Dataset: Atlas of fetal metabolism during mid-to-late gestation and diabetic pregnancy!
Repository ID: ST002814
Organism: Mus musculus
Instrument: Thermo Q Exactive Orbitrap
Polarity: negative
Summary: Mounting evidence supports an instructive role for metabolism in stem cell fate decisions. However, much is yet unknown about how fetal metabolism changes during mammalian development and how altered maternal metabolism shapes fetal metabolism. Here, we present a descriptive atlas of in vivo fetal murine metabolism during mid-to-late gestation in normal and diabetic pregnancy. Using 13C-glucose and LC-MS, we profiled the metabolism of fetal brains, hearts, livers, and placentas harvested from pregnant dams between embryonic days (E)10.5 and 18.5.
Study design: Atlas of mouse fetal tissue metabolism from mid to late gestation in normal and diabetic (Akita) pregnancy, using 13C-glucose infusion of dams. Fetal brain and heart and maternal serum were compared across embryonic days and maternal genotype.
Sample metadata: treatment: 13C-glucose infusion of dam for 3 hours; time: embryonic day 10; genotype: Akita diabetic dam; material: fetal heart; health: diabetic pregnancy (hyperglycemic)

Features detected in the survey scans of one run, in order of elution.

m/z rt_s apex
306.898 1066 3.6e4
288.887 1066 2.7e4
184.990 1066 2.0e4
136.961 1066 2.0e4
520.810 1066 1.7e4
366.889 1066 1.2e4
426.855 1070 1.5e4
287.880 1070 1.3e4
246.930 1074 9.0e4
189.958 1074 2.0e4
320.865 1077 1.3e4
165.040 1077 1.2e4
376.861 1081 5.2e4
498.828 1081 1.3e4
182.982 1084 2.8e4
78.958 1084 2.5e4
198.990 1084 1.5e4
332.874 1084 1.5e4
294.912 1088 5.3e4
184.987 1088 3.1e4
460.844 1088 1.5e4
231.915 1088 1.5e4
158.943 1092 5.2e4
354.879 1095 8.0e4
320.891 1095 2.7e4
276.933 1095 1.3e4
184.926 1095 1.3e4
182.955 1099 8.3e4
183.029 1099 6.1e4
182.928 1103 2.6e4
165.943 1103 2.6e4
258.892 1103 1.7e4
182.936 1106 9.1e4
182.997 1106 4.4e4
315.886 1106 2.6e4
94.969 1106 1.7e4
184.995 1106 1.3e4
336.868 1110 5.1e4
118.951 1110 3.4e4
300.905 1110 2.2e4
